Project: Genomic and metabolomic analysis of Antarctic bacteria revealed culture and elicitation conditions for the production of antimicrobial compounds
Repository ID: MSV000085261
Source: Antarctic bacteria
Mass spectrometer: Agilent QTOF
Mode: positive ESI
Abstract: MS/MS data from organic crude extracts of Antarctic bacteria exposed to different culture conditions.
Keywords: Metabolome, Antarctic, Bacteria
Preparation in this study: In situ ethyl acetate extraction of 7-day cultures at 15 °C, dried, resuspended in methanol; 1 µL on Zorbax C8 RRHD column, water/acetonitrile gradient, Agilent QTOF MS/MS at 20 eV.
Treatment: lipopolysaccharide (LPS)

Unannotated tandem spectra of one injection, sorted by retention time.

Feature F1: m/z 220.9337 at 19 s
| mz | Relative |
| ---: | ---: |
| 89.0373 | 423 |
| 91.0558 | 1000 |

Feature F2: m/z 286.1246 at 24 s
| mz | Relative |
| ---: | ---: |
| 51.0199 | 1000 |
| 51.9392 | 582 |
| 56.9634 | 622 |
| 68.0475 | 133 |
| 112.9223 | 459 |

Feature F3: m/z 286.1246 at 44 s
| mz | Relative |
| ---: | ---: |
| 55.9370 | 47 |
| 56.0469 | 1000 |
| 68.0445 | 608 |
| 72.9363 | 301 |
| 80.0446 | 76 |
| 83.0556 | 243 |
| 116.0471 | 253 |
| 128.8920 | 346 |

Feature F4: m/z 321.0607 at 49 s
| mz | Relative |
| ---: | ---: |
| 55.0445 | 360 |
| 61.0096 | 1000 |
| 62.0104 | 139 |
| 66.9821 | 344 |
| 75.0240 | 114 |
| 76.0276 | 103 |
| 77.0256 | 547 |
| 77.0364 | 396 |
| 81.0711 | 65 |
| 110.9759 | 157 |
| 207.9743 | 231 |

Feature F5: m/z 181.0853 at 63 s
| mz | Relative |
| ---: | ---: |
| 50.0093 | 76 |
| 51.0161 | 1000 |
| 52.0236 | 202 |
| 52.9942 | 224 |
| 54.0013 | 77 |
| 55.0090 | 77 |
| 55.0339 | 47 |
| 55.9254 | 80 |
| 62.0066 | 157 |
| 63.0149 | 131 |
| 64.0227 | 44 |
| 65.0304 | 989 |
| 74.0048 | 88 |
| 76.0239 | 70 |
| 77.0267 | 258 |
| 78.0350 | 376 |
| 81.0283 | 32 |
| 89.0255 | 131 |
| 91.0417 | 85 |

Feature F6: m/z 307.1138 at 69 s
| mz | Relative |
| ---: | ---: |
| 54.9418 | 199 |
| 56.9342 | 253 |
| 65.0321 | 243 |
| 66.0394 | 65 |
| 68.0419 | 423 |
| 68.9541 | 69 |
| 77.0296 | 1000 |
| 79.0180 | 183 |
| 81.0418 | 100 |
| 81.0629 | 214 |
| 82.0523 | 90 |
| 91.9498 | 67 |
| 93.0495 | 65 |
| 108.0698 | 45 |
| 109.0096 | 85 |
| 118.0481 | 36 |
| 125.9795 | 24 |
| 127.0375 | 132 |
| 128.0531 | 151 |
| 131.0516 | 236 |
| 143.0381 | 184 |
| 146.0718 | 52 |
| 191.0440 | 68 |
| 218.9581 | 71 |

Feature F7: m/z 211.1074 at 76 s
| mz | Relative |
| ---: | ---: |
| 51.0098 | 144 |
| 52.0169 | 39 |
| 52.9891 | 75 |
| 53.0245 | 679 |
| 55.0036 | 1000 |
| 55.0407 | 55 |
| 56.0065 | 46 |
| 56.0322 | 115 |
| 58.0503 | 41 |
| 78.9970 | 49 |
| 81.0128 | 507 |
| 90.9908 | 32 |
| 109.0023 | 39 |
| 167.0173 | 27 |

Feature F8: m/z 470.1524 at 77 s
| mz | Relative |
| ---: | ---: |
| 58.0642 | 460 |
| 77.0378 | 589 |
| 89.0551 | 1000 |
| 97.0711 | 334 |
| 154.0892 | 482 |
| 176.9922 | 395 |
| 178.9893 | 541 |
| 198.1166 | 213 |
| 213.0714 | 201 |
| 235.0621 | 453 |
| 252.0324 | 685 |
| 297.0641 | 188 |

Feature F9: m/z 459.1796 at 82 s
| mz | Relative |
| ---: | ---: |
| 56.9625 | 726 |
| 59.0462 | 166 |
| 69.0358 | 280 |
| 74.0604 | 1000 |
| 85.0735 | 196 |
| 117.0075 | 83 |
| 130.0611 | 211 |
| 137.0258 | 434 |
| 139.0408 | 317 |
| 143.0817 | 240 |
| 146.9890 | 80 |
| 147.0393 | 605 |
| 167.0767 | 313 |
| 169.0134 | 206 |
| 169.0816 | 300 |
| 171.0747 | 52 |
| 185.0712 | 83 |
| 187.0796 | 210 |
| 195.0720 | 180 |
| 211.0925 | 177 |
| 214.0973 | 130 |
| 248.1097 | 255 |
| 359.0311 | 215 |

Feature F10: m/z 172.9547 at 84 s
| mz | Relative |
| ---: | ---: |
| 50.0090 | 71 |
| 51.0161 | 30 |
| 60.9770 | 50 |
| 66.0317 | 21 |
| 72.9994 | 119 |
| 74.0067 | 1000 |
| 75.0122 | 263 |
| 76.0159 | 31 |
| 84.9745 | 24 |
| 91.0435 | 27 |
| 115.0419 | 29 |

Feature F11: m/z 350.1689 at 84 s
| mz | Relative |
| ---: | ---: |
| 53.0320 | 855 |
| 55.0117 | 609 |
| 55.0480 | 810 |
| 56.0063 | 172 |
| 56.0436 | 792 |
| 57.0268 | 249 |
| 58.0589 | 471 |
| 60.0384 | 160 |
| 67.0476 | 67 |
| 70.0567 | 150 |
| 72.0369 | 55 |
| 72.0741 | 416 |
| 79.0456 | 69 |
| 81.0243 | 1000 |
| 82.0272 | 97 |
| 82.9701 | 54 |
| 84.0341 | 177 |
| 93.0600 | 76 |
| 94.0576 | 113 |
| 98.0504 | 106 |
| 98.0835 | 265 |
| 107.0009 | 364 |
| 108.0050 | 100 |
| 109.0155 | 217 |
| 110.0252 | 88 |
| 110.0816 | 71 |
| 114.0796 | 105 |
| 137.0048 | 707 |

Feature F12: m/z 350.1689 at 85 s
| mz | Relative |
| ---: | ---: |
| 53.0325 | 370 |
| 55.0117 | 911 |
| 55.0474 | 443 |
| 55.9268 | 105 |
| 56.0431 | 436 |
| 57.0274 | 163 |
| 58.0568 | 262 |
| 59.0411 | 87 |
| 70.0555 | 106 |
| 72.0372 | 69 |
| 72.0725 | 748 |
| 80.0532 | 131 |
| 81.0233 | 1000 |
| 84.0340 | 150 |
| 86.0204 | 116 |
| 98.0482 | 137 |
| 107.0008 | 355 |
| 109.0175 | 254 |
| 112.0346 | 100 |
| 114.0776 | 138 |
| 118.9667 | 107 |
| 127.1061 | 83 |
| 129.0522 | 107 |
| 130.0483 | 79 |
| 137.0066 | 425 |
| 164.0485 | 62 |
| 176.0225 | 72 |
| 195.0657 | 184 |

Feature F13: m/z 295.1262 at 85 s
| mz | Relative |
| ---: | ---: |
| 51.0158 | 121 |
| 52.9932 | 64 |
| 53.0330 | 1000 |
| 55.0115 | 642 |
| 55.0480 | 86 |
| 56.0156 | 80 |
| 56.0448 | 61 |
| 57.0270 | 271 |
| 58.0588 | 232 |
| 65.0296 | 55 |
| 74.0489 | 61 |
| 77.0297 | 85 |
| 81.0239 | 729 |
| 82.0276 | 107 |
| 87.0005 | 55 |
| 91.0421 | 125 |
| 95.0324 | 57 |
| 98.0817 | 55 |
| 107.0040 | 77 |
| 109.0182 | 167 |
| 122.0638 | 41 |
| 131.0630 | 77 |
| 137.0061 | 210 |
| 140.0353 | 102 |
| 146.0392 | 51 |
| 158.0720 | 65 |
| 165.0569 | 45 |
| 175.0373 | 58 |

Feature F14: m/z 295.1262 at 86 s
| mz | Relative |
| ---: | ---: |
| 53.0316 | 507 |
| 55.0105 | 803 |
| 57.0266 | 55 |
| 58.0582 | 78 |
| 59.0399 | 104 |
| 65.0289 | 40 |
| 70.9869 | 52 |
| 77.0292 | 433 |
| 81.0234 | 1000 |
| 82.0741 | 26 |
| 92.0478 | 56 |
| 109.0140 | 86 |
| 112.0989 | 77 |
| 116.0476 | 63 |
| 137.0118 | 106 |
| 152.0443 | 39 |
| 155.0518 | 22 |
| 165.0544 | 60 |

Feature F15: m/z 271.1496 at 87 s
| mz | Relative |
| ---: | ---: |
| 55.0486 | 1000 |
| 65.0291 | 74 |
| 69.0372 | 278 |
| 79.0455 | 76 |
| 108.8870 | 163 |
| 116.0473 | 343 |
| 117.0434 | 129 |
| 170.0733 | 53 |
| 213.1242 | 110 |

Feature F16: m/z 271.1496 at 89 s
| mz | Relative |
| ---: | ---: |
| 53.0328 | 349 |
| 53.9310 | 259 |
| 54.0277 | 621 |
| 55.0116 | 268 |
| 55.9266 | 237 |
| 65.0317 | 299 |
| 66.0259 | 446 |
| 67.0440 | 236 |
| 71.0416 | 203 |
| 72.9908 | 224 |
| 77.0295 | 1000 |
| 79.0427 | 168 |
| 81.0322 | 226 |
| 91.0427 | 457 |
| 93.0452 | 416 |
| 96.0629 | 235 |
| 102.0075 | 477 |
| 115.0395 | 465 |
| 127.0414 | 320 |
| 130.0602 | 146 |
| 143.0543 | 352 |
| 152.0475 | 146 |
| 153.0229 | 126 |
| 156.0668 | 217 |
| 159.0695 | 180 |
| 168.0632 | 297 |
| 170.0824 | 130 |
| 175.9893 | 169 |

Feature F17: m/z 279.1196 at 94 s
| mz | Relative |
| ---: | ---: |
| 55.0241 | 266 |
| 55.0482 | 679 |
| 56.0434 | 183 |
| 91.0439 | 994 |
| 93.0479 | 973 |
| 94.9840 | 671 |
| 109.0503 | 1000 |
| 109.0730 | 52 |
| 148.9996 | 223 |
| 154.0603 | 580 |
| 211.0357 | 467 |

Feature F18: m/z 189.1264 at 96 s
| mz | Relative |
| ---: | ---: |
| 51.0165 | 802 |
| 53.0331 | 46 |
| 55.0115 | 167 |
| 55.9263 | 314 |
| 63.0138 | 434 |
| 65.0306 | 954 |
| 66.0400 | 215 |
| 74.0057 | 271 |
| 75.0185 | 161 |
| 77.0289 | 1000 |
| 78.0307 | 249 |
| 79.0457 | 207 |
| 89.0265 | 246 |
| 90.0322 | 120 |
| 91.0432 | 583 |
| 92.0438 | 149 |
| 104.0389 | 58 |
| 115.0396 | 893 |
| 116.0446 | 158 |
| 117.0556 | 156 |
| 127.0382 | 144 |
| 128.0448 | 259 |
| 129.0494 | 119 |
| 139.0381 | 107 |
| 151.0359 | 92 |
| 154.0589 | 99 |

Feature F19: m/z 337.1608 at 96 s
| mz | Relative |
| ---: | ---: |
| 51.0155 | 263 |
| 53.0331 | 397 |
| 55.0119 | 330 |
| 55.0499 | 569 |
| 71.0513 | 577 |
| 77.0291 | 1000 |
| 91.0434 | 406 |
| 93.0592 | 261 |
| 95.0784 | 217 |
| 106.0556 | 332 |
| 108.0415 | 421 |
| 109.0524 | 445 |
| 110.0494 | 213 |
| 118.9739 | 247 |
| 121.0522 | 364 |
| 122.0586 | 357 |
| 122.9371 | 256 |
| 130.0480 | 239 |
| 151.0371 | 416 |
| 157.0180 | 234 |
| 158.0740 | 376 |
| 166.0471 | 352 |
| 180.0580 | 222 |
| 181.0658 | 290 |
| 189.0564 | 236 |
| 191.0395 | 204 |
| 194.0727 | 264 |
| 233.8973 | 211 |

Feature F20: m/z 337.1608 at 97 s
| mz | Relative |
| ---: | ---: |
| 53.9991 | 110 |
| 55.0118 | 269 |
| 55.0497 | 245 |
| 65.0322 | 76 |
| 70.0310 | 120 |
| 77.0301 | 1000 |
| 79.0440 | 247 |
| 93.0568 | 201 |
| 104.0354 | 68 |
| 115.0397 | 283 |
| 116.0433 | 262 |
| 117.0473 | 74 |
| 121.0473 | 436 |
| 127.0336 | 240 |
| 132.0554 | 89 |
| 140.0309 | 167 |
| 153.0483 | 98 |
| 156.0614 | 121 |
| 166.0423 | 184 |
| 182.0680 | 147 |
| 184.0737 | 77 |
| 194.0764 | 50 |
| 203.0466 | 80 |
| 204.0683 | 122 |
| 216.0476 | 93 |
| 222.0742 | 131 |
| 223.0933 | 77 |
| 294.0827 | 112 |

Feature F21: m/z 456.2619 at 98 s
| mz | Relative |
| ---: | ---: |
| 106.0515 | 313 |
| 107.0494 | 367 |
| 129.0465 | 166 |
| 130.0504 | 470 |
| 182.0597 | 197 |
| 191.0498 | 189 |
| 192.0596 | 319 |
| 193.0604 | 353 |
| 204.0570 | 921 |
| 205.0629 | 917 |
| 206.0706 | 263 |
| 219.0662 | 165 |
| 283.0839 | 157 |
| 292.0674 | 161 |
| 293.0771 | 438 |
| 294.0743 | 204 |
| 295.0896 | 616 |
| 296.0934 | 1000 |
| 297.0945 | 385 |
| 308.0800 | 405 |
| 309.0901 | 279 |
| 310.1001 | 776 |
| 311.1040 | 340 |
| 312.1103 | 205 |
| 323.1008 | 224 |
| 336.1106 | 203 |
| 337.1306 | 181 |
| 338.1262 | 296 |

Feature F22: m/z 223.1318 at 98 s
| mz | Relative |
| ---: | ---: |
| 50.0073 | 60 |
| 51.0170 | 1000 |
| 53.0312 | 155 |
| 55.0110 | 431 |
| 56.0431 | 56 |
| 56.9345 | 226 |
| 58.0589 | 227 |
| 59.9837 | 41 |
| 65.0311 | 375 |
| 67.0483 | 251 |
| 68.9323 | 54 |
| 77.0302 | 1000 |
| 78.0356 | 297 |
| 79.0086 | 65 |
| 79.0438 | 196 |
| 84.0691 | 45 |
| 89.0260 | 68 |
| 91.0441 | 642 |
| 92.0495 | 67 |
| 108.0441 | 43 |
| 115.0441 | 48 |
| 121.0498 | 56 |
| 128.0478 | 82 |
| 129.0475 | 71 |

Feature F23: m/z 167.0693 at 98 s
| mz | Relative |
| ---: | ---: |
| 50.0087 | 168 |
| 51.0175 | 1000 |
| 52.0191 | 68 |
| 53.0329 | 60 |
| 55.0113 | 54 |
| 63.0137 | 120 |
| 65.0299 | 132 |
| 77.0284 | 367 |
| 79.0441 | 31 |
| 107.0325 | 34 |
| 126.0280 | 59 |

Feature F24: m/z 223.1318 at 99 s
| mz | Relative |
| ---: | ---: |
| 50.0097 | 23 |
| 51.0175 | 833 |
| 53.0316 | 177 |
| 55.0100 | 247 |
| 55.0461 | 175 |
| 63.0144 | 149 |
| 65.0320 | 362 |
| 71.0045 | 96 |
| 77.0286 | 1000 |
| 78.0345 | 311 |
| 78.0413 | 231 |
| 81.0500 | 187 |
| 91.0433 | 778 |
| 107.0368 | 81 |
| 108.0410 | 114 |
| 115.0400 | 57 |
| 120.0442 | 142 |
| 128.0477 | 56 |
| 168.0628 | 29 |
| 180.0607 | 127 |

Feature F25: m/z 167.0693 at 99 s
| mz | Relative |
| ---: | ---: |
| 50.0107 | 125 |
| 51.0170 | 1000 |
| 52.0205 | 96 |
| 53.0319 | 29 |
| 55.0108 | 173 |
| 63.0168 | 52 |
| 65.0310 | 250 |
| 75.0112 | 55 |
| 77.0289 | 352 |
| 88.0197 | 21 |

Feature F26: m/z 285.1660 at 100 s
| mz | Relative |
| ---: | ---: |
| 53.0340 | 173 |
| 55.0489 | 550 |
| 67.0474 | 1000 |
| 70.0556 | 55 |
| 70.9325 | 448 |
| 75.0167 | 83 |
| 77.0305 | 406 |
| 80.0442 | 210 |
| 105.0586 | 130 |
| 115.0414 | 178 |
| 116.0369 | 64 |
| 141.0279 | 141 |
| 197.0487 | 244 |
| 208.0638 | 118 |
| 244.0558 | 253 |

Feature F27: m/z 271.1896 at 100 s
| mz | Relative |
| ---: | ---: |
| 53.0330 | 363 |
| 55.0464 | 811 |
| 57.0274 | 690 |
| 65.0317 | 142 |
| 66.0366 | 267 |
| 67.0467 | 1000 |
| 69.0628 | 512 |
| 70.9342 | 251 |
| 72.9284 | 403 |
| 78.0162 | 240 |
| 79.0430 | 306 |
| 91.0451 | 476 |
| 103.0402 | 364 |

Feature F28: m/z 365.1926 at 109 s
| mz | Relative |
| ---: | ---: |
| 55.0106 | 344 |
| 55.0512 | 700 |
| 55.9280 | 172 |
| 67.0439 | 188 |
| 69.0570 | 281 |
| 71.0508 | 1000 |
| 77.0285 | 139 |
| 79.0420 | 247 |
| 92.0368 | 161 |
| 92.9658 | 184 |
| 93.0625 | 278 |
| 95.0374 | 123 |
| 104.0349 | 144 |
| 107.0727 | 177 |
| 109.0509 | 225 |
| 121.0460 | 323 |
| 131.0705 | 221 |
| 133.0370 | 625 |
| 135.0634 | 225 |
| 144.9389 | 202 |
| 146.0428 | 594 |
| 155.0644 | 195 |
| 160.0597 | 92 |
| 167.0681 | 123 |
| 193.0596 | 288 |
| 195.0692 | 214 |
| 198.0845 | 347 |
| 211.0647 | 284 |

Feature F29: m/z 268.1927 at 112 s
| mz | Relative |
| ---: | ---: |
| 65.0302 | 360 |
| 66.0377 | 310 |
| 77.0297 | 664 |
| 79.0451 | 140 |
| 80.0397 | 292 |
| 91.0432 | 598 |
| 92.0484 | 91 |
| 93.0461 | 245 |
| 105.0444 | 105 |
| 106.0338 | 85 |
| 106.0524 | 198 |
| 116.0371 | 83 |
| 117.0461 | 349 |
| 118.0511 | 740 |
| 127.0413 | 76 |
| 128.0461 | 264 |
| 129.0537 | 84 |
| 140.0420 | 191 |
| 142.0545 | 174 |
| 154.0418 | 73 |
| 155.0544 | 110 |
| 166.0517 | 91 |
| 167.0546 | 937 |
| 168.0625 | 1000 |
| 169.0685 | 243 |
| 181.0558 | 72 |
| 182.0759 | 219 |
| 183.0699 | 67 |

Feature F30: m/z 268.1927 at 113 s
| mz | Relative |
| ---: | ---: |
| 51.0171 | 141 |
| 52.0128 | 88 |
| 53.0331 | 114 |
| 65.0316 | 159 |
| 66.0391 | 236 |
| 67.0412 | 75 |
| 77.0302 | 590 |
| 78.0338 | 71 |
| 80.0394 | 248 |
| 90.0328 | 98 |
| 91.0434 | 370 |
| 92.0441 | 202 |
| 93.0446 | 118 |
| 106.0517 | 148 |
| 107.0475 | 96 |
| 117.0436 | 292 |
| 118.0517 | 551 |
| 119.0511 | 96 |
| 128.0450 | 139 |
| 139.0404 | 164 |
| 140.0405 | 97 |
| 143.0574 | 87 |
| 154.0467 | 140 |
| 167.0524 | 1000 |
| 168.0604 | 491 |
| 170.0767 | 69 |
| 183.0704 | 101 |
| 184.0795 | 90 |
